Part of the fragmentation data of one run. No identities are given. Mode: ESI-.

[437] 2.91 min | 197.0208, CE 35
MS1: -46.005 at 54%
mz	relative abundance
58.9921	219
68.9939	269
97.9990	26
128.9948	1000
146.9852	168
180.9413	29
181.1324	694

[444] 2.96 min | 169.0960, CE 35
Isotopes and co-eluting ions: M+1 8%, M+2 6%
mz	relative abundance
71.0119	85
82.0280	25
96.9579	39
125.0949	58
138.9989	25
150.9862	116
169.0960	1000

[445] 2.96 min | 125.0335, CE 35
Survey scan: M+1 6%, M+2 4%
mz	relative abundance
72.0270	56
83.9891	66
85.9876	64
109.0969	55
125.0335	1000

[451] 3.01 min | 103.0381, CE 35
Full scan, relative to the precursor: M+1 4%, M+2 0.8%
mz	relative abundance
57.0329	466
59.0121	48
59.0234	11
59.0485	13
60.0074	53
85.0275	37
101.0224	19
103.0380	1000

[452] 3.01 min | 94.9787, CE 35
mz	relative abundance
76.9681	1000
94.9786	844

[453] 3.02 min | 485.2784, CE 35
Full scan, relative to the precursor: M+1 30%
mz	relative abundance
53.9183	12
53.9212	47
469.2471	5
485.2787	1000

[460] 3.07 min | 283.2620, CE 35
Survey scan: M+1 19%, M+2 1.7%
mz	relative abundance
283.1391	11
283.2618	1000

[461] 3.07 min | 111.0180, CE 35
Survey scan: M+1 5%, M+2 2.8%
mz	relative abundance
67.0170	35
83.0119	36
92.9038	19
111.0180	1000

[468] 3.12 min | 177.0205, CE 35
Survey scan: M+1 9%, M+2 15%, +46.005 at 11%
mz	relative abundance
58.0089	139
59.0577	151
78.9570	244
79.9555	207
87.0069	245
95.9683	207
120.1166	217
148.9986	1000

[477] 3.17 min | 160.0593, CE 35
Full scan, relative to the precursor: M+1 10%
mz	relative abundance
59.0121	52
60.9914	75
71.0120	70
72.0437	134
72.9680	37
88.0385	839
89.0226	82
89.0418	21
98.0588	78
114.0540	31
116.0338	25
116.0696	311
117.0731	20
160.0594	1000

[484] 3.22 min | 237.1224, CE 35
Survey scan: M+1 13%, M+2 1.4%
mz	relative abundance
60.0585	10
79.9557	14
111.8445	12
124.0052	75
126.1272	14
141.0885	13
166.0521	419
193.1324	158
226.7895	13
237.1224	1000

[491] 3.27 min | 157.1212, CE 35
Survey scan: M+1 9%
mz	relative abundance
57.0327	14
84.0434	41
86.0592	43
90.9697	45
112.0382	49
113.0337	18
113.0587	74
114.0542	45
114.0901	23
134.9989	17
157.1213	1000

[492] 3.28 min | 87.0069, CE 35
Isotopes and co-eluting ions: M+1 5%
mz	relative abundance
59.0121	57
59.9835	68
59.9862	53
87.0069	1000

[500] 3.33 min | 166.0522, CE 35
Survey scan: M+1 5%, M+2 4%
mz	relative abundance
68.9939	51
79.9554	358
80.9632	32
166.0521	1000

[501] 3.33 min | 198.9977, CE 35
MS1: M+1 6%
mz	relative abundance
58.9921	209
68.9939	245
128.9948	1000
146.9855	145
180.9420	35
181.1323	196

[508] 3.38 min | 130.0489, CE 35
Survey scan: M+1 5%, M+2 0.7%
mz	relative abundance
85.0639	22
87.0433	21
88.0385	1000
89.0418	22
130.0487	104

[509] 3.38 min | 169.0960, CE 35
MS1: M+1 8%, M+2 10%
mz	relative abundance
61.0076	36
71.0122	72
125.0955	89
126.0906	35
142.1216	60
150.9693	44
150.9872	80
169.0959	1000

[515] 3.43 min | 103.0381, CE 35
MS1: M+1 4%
mz	relative abundance
57.0329	423
59.0122	68
59.0232	13
60.0073	55
68.0109	9
85.0276	28
101.0222	34
103.0380	1000

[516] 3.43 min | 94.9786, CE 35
mz	relative abundance
76.9682	1000
94.9786	778

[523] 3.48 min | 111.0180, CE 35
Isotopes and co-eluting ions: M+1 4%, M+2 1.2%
mz	relative abundance
50.9685	6
83.0118	19
111.0180	1000

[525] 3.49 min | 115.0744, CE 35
mz	relative abundance
53.0233	31
59.0122	69
66.0950	35
68.9938	84
71.0120	1000
71.0485	360
89.9666	36
96.8580	42
97.0273	69
98.0221	46
115.0744	786

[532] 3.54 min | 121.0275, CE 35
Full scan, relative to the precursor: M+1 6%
mz	relative abundance
51.9216	15
53.9434	13
80.8948	14
93.0327	95
121.0275	1000

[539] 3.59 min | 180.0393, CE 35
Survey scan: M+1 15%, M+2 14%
mz	relative abundance
62.9624	406
72.9913	165
75.9279	79
108.0438	95
119.0481	302
120.9810	87
135.0430	683
151.0145	955
163.0382	1000

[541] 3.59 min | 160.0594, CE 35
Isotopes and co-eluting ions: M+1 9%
mz	relative abundance
59.0121	194
60.9913	181
70.0280	97
71.0120	172
72.0437	119
72.9678	60
74.0230	364
88.0385	731
89.0226	336
98.0227	103
98.0592	73
116.0334	118
116.0698	378
160.0594	1000

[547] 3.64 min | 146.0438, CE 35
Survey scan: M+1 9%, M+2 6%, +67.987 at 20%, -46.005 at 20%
mz	relative abundance
59.0121	706
74.0227	406
99.9848	261
102.0540	1000
119.1316	286
146.0438	749

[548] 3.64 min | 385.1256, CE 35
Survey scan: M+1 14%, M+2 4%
mz	relative abundance
79.9554	38
166.0157	1000

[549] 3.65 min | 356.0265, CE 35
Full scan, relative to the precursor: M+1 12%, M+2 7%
mz	relative abundance
79.9553	44
106.9788	22
166.0158	1000

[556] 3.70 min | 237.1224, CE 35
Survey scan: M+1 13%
mz	relative abundance
59.0122	14
79.9556	16
124.0052	20
140.1867	16
166.0522	423
193.1323	154
237.1224	1000

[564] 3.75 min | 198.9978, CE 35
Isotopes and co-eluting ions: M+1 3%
mz	relative abundance
58.9922	192
68.9940	258
128.9948	1000
146.9853	182
180.9418	21
181.1324	116

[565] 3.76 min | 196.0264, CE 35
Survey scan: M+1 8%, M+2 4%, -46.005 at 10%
mz	relative abundance
74.9921	9
79.9554	52
80.9631	37
88.0383	18
106.9788	72
124.0054	392
152.0003	318
179.0829	12
196.0264	1000

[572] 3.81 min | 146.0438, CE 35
mz	relative abundance
59.0121	1000
68.9937	269
85.0279	515
87.0068	572
87.0434	288
101.0587	368

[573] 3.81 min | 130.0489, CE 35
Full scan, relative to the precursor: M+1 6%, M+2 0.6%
mz	relative abundance
58.0282	111
88.0385	1000
89.0420	23
130.0487	121

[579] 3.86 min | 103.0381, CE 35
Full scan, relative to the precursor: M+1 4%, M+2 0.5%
mz	relative abundance
57.0330	70
59.0121	1000
60.0074	33
73.0278	20
103.0380	281

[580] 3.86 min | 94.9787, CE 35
mz	relative abundance
76.9681	1000
94.9786	724

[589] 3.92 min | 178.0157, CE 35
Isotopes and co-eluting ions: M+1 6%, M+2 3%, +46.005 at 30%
mz	relative abundance
54.9671	9
60.9913	31
70.0281	115
76.0549	10
79.9554	101
80.9633	254
94.9787	14
106.9789	104
121.9894	13
133.9892	24
148.9988	30
150.0210	127
178.0157	1000

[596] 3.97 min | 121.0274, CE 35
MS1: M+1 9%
mz	relative abundance
50.0455	13
92.0959	16
93.0328	82
121.0274	1000

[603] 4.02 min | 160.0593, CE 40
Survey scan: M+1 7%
mz	relative abundance
60.9914	31
70.0280	118
72.0436	57
74.0229	1000
88.0384	33
98.0227	361
98.0592	60
116.0333	181
160.0593	50

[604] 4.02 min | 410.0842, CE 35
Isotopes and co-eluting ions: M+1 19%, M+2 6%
mz	relative abundance
79.9553	38
166.0157	1000

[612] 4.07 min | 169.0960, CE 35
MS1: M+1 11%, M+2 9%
mz	relative abundance
62.9917	30
71.0119	79
81.9512	77
125.0950	65
126.0009	30
142.1214	112
152.1059	43
169.0961	1000

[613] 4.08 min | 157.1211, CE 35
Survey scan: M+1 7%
mz	relative abundance
84.0433	27
90.9695	63
92.1120	21
97.0638	41
113.0586	105
157.1212	1000

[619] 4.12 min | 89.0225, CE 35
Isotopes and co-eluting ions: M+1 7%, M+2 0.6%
mz	relative abundance
69.0040	5
71.0119	28
72.9913	8
87.0068	27
89.0225	1000

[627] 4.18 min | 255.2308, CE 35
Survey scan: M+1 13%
mz	relative abundance
61.0647	11
108.1443	9
111.9625	11
166.0518	13
255.2307	1000

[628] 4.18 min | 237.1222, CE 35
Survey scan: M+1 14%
mz	relative abundance
61.9864	12
70.0447	10
79.9556	14
107.0487	12
124.0046	12
166.0521	448
191.1162	14
193.1327	129
195.0063	17
199.8554	13
237.1224	1000

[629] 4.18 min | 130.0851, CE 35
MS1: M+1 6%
mz	relative abundance
58.0281	103
86.0593	13
87.0434	20
88.0385	332
112.0384	16
130.0852	1000

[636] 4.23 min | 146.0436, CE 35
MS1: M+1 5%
mz	relative abundance
59.0121	641
85.0277	812
87.0069	1000
90.0218	278
103.0573	422
120.0646	489
129.0170	503

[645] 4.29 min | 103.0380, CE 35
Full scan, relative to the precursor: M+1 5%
mz	relative abundance
57.0329	30
59.0121	197
60.0074	21
73.0276	1000
103.0380	231

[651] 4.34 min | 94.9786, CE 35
mz	relative abundance
76.9682	1000
94.9786	722

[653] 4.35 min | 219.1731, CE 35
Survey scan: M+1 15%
mz	relative abundance
84.0437	5
88.0385	21
89.0417	8
101.0700	11
103.0765	7
128.0331	7
146.0802	12
147.0844	12
157.0115	12
157.0751	14
219.1734	1000

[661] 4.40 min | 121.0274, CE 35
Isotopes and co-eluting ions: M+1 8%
mz	relative abundance
50.9709	40
79.9555	42
93.0325	145
121.0275	1000

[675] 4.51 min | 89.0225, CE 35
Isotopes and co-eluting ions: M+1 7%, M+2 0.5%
mz	relative abundance
51.8962	6
71.0120	27
87.0069	23
89.0225	1000

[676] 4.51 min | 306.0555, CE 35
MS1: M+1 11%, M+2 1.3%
mz	relative abundance
61.9866	1000

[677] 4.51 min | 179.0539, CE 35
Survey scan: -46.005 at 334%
mz	relative abundance
87.0067	849
89.0225	817
105.0644	404
129.0940	365
134.0905	399
134.9714	583
149.0536	1000
161.0439	467

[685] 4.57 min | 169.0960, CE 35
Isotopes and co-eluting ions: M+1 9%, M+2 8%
mz	relative abundance
71.0120	90
94.9788	52
125.0949	113
130.0853	174
142.1216	66
166.1944	32
169.0959	1000

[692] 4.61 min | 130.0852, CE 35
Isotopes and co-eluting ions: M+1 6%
mz	relative abundance
84.0799	6
130.0852	1000

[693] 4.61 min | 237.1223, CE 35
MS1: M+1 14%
mz	relative abundance
61.9866	243
79.9553	30
102.9242	16
106.9792	22
152.0002	759
166.0522	411
193.1320	139
237.1224	1000

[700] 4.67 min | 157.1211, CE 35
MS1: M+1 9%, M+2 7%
mz	relative abundance
59.0122	551
90.9694	29
112.0216	50
113.0245	69
113.0589	100
134.0215	118
157.1213	1000

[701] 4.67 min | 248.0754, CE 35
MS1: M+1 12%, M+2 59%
mz	relative abundance
70.0279	281
82.0642	316
94.0644	340
106.0645	532
112.0385	461
112.0748	264
115.0379	413
124.0747	351
126.0539	1000
156.0284	559
166.0524	524
183.9997	268
186.0748	356
200.0537	325

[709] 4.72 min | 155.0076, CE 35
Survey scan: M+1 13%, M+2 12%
mz	relative abundance
111.0180	1000
112.0214	43

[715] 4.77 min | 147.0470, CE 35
mz	relative abundance
60.9736	41
61.9866	1000
71.0314	48
74.0229	310
75.0263	125
84.0435	48
85.0276	45
85.0468	115
87.0070	81
99.0260	111
100.0383	174
116.0331	44
117.0367	143
147.0475	79

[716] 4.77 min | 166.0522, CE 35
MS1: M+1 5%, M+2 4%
mz	relative abundance
68.9939	46
79.9554	360
80.9632	29
166.0521	1000

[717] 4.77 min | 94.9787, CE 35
mz	relative abundance
76.9681	1000
94.9786	652

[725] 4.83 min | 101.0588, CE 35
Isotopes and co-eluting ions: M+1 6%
mz	relative abundance
56.9941	894
60.9914	520
61.9866	96
73.0278	49
99.0406	42
101.0588	1000

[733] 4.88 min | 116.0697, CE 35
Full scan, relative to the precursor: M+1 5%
mz	relative abundance
59.0122	178
59.9836	459
60.9914	242
70.0280	42
71.0120	78
72.0436	87
72.9678	37
72.9912	46
73.0277	172
74.0229	1000
86.0228	121
87.0070	50
98.0228	281
116.0698	289

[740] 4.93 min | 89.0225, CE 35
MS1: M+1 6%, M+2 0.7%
mz	relative abundance
54.0700	5
71.0121	31
87.0070	25
89.0225	1000

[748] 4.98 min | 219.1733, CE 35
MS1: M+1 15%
mz	relative abundance
131.0437	10
219.1734	1000

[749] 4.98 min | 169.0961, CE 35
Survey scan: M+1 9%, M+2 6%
mz	relative abundance
53.9102	23
56.9891	18
58.0461	25
71.0119	90
81.9512	22
125.0951	62
127.0493	36
140.0690	34
165.9552	24
167.0135	24
169.0961	1000

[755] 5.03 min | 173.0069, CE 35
mz	relative abundance
68.9965	118
71.0121	93
83.0120	109
87.0069	51
87.0545	212
99.0067	41
111.0070	257
111.0798	53
112.0384	33
129.0170	120
129.0541	35
129.0903	69
154.9454	1000
155.9447	81

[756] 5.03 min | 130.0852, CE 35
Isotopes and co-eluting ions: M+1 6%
mz	relative abundance
130.0394	8
130.0489	18
130.0650	13
130.0852	1000
130.1267	13

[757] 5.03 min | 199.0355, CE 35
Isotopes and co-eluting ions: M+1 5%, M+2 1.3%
mz	relative abundance
62.9624	1000
80.9728	295
128.9947	63
199.0354	960

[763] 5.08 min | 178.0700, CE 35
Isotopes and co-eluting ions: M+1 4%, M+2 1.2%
mz	relative abundance
60.9914	1000
116.0695	63
118.0491	32

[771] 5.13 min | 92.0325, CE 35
mz	relative abundance
60.0153	11
73.0098	20
74.0221	20
75.9885	22
83.8719	13
90.0170	24
92.0325	1000

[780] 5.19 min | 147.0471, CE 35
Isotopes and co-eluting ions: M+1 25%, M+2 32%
mz	relative abundance
59.0121	193
71.0120	248
74.0229	1000
75.0069	307
75.0261	548
85.0278	343
85.0469	445
86.0504	189
87.0070	451
99.0261	245
100.0385	439
117.0366	413
129.0172	271
147.0473	306

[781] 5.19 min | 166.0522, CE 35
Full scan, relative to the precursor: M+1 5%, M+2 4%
mz	relative abundance
68.9939	53
79.9554	373
80.9633	30
166.0521	1000

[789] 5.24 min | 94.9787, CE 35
mz	relative abundance
76.9681	1000
94.9786	647

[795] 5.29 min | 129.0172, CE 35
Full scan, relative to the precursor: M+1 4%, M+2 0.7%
mz	relative abundance
55.0172	32
57.0329	456
58.9921	257
67.0171	1000
68.9939	257
71.0120	33
83.0120	42
85.0275	154
129.0169	110

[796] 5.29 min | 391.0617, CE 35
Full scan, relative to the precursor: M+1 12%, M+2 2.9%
mz	relative abundance
57.0328	23
62.9624	178
80.9727	32
85.0276	44
129.0172	340
191.0175	50
199.0355	1000

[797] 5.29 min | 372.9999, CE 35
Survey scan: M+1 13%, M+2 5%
mz	relative abundance
62.9624	197
80.9727	43
129.0173	58
198.9521	87
199.0355	1000

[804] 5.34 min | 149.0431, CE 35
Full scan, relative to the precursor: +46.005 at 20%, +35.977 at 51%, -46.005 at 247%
mz	relative abundance
79.9555	308
80.9633	106
106.9789	325
108.0184	1000
136.0149	121

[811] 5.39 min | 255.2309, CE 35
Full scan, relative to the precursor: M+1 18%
mz	relative abundance
57.9536	9
61.9865	47
194.9160	10
236.9836	15
255.2308	1000

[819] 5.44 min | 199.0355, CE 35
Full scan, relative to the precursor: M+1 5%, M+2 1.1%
mz	relative abundance
62.9624	980
80.9728	294
128.9949	33
199.0355	1000

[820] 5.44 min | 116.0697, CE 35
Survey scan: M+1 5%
mz	relative abundance
59.0121	12
59.9834	6
60.9914	12
72.0435	6
73.0277	9
74.0226	5
116.0697	1000

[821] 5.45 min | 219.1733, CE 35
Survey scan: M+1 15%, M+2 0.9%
mz	relative abundance
73.0278	5
84.0436	28
96.0434	11
110.0592	6
116.0332	5
144.0432	9
219.1734	1000

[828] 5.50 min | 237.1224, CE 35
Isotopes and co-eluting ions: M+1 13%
mz	relative abundance
61.9865	29
80.9726	25
101.9968	13
118.9287	28
136.9394	13
166.0520	401
193.1324	133
237.1224	1000

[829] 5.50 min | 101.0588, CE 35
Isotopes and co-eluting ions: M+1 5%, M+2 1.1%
mz	relative abundance
56.9941	876
60.9914	524
73.0277	41
99.0410	44
101.0588	1000

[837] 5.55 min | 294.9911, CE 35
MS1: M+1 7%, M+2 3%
mz	relative abundance
80.9630	42
83.0119	222
111.0067	853
111.9105	42
120.9748	490
124.0053	459
129.0170	325
138.9854	810
144.9943	154
155.0136	1000
188.9841	450
189.0002	66
232.9911	472
251.0688	144

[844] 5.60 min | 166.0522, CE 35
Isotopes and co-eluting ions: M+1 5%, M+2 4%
mz	relative abundance
68.9940	42
79.9554	364
80.9633	34
166.0521	1000

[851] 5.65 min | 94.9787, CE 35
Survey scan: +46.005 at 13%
mz	relative abundance
76.9682	1000
94.9787	626

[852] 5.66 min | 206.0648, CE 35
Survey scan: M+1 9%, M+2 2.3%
mz	relative abundance
72.0436	37
74.0228	38
75.0069	30
88.0019	27
88.0385	310
89.0225	309
100.0385	44
102.0540	386
128.0331	29
135.0277	154
146.0437	1000
147.0476	32
166.0521	309
206.0650	27

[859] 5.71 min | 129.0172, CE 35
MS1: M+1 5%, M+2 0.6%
mz	relative abundance
55.0173	44
57.0329	440
58.9922	309
67.0171	1000
68.0205	27
68.9939	332
71.0120	52
75.1007	23
83.0121	50
85.0275	234
91.9744	23
111.0065	35
129.0169	128

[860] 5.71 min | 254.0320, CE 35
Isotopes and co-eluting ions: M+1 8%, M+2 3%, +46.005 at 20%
mz	relative abundance
61.9866	1000
79.9555	173
80.9633	213
106.9786	49
124.0052	67
136.0052	298
138.0207	63
162.0210	274
166.0519	66
178.0157	372
182.0105	132
192.0314	359
206.0106	109
254.0319	504

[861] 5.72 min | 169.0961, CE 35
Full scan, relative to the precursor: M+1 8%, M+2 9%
mz	relative abundance
71.0121	98
87.0072	34
105.1068	35
125.0953	83
126.0908	44
142.1219	71
152.0532	42
169.0959	1000

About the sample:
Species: Mus musculus
Mass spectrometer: Thermo Q Exactive Orbitrap
Genotype: Akita diabetic dam
Material: fetal brain
Health: diabetic pregnancy (hyperglycemic)
Time: embryonic day 15
Treatment: 13C-glucose infusion of dam for 3 hours
Title: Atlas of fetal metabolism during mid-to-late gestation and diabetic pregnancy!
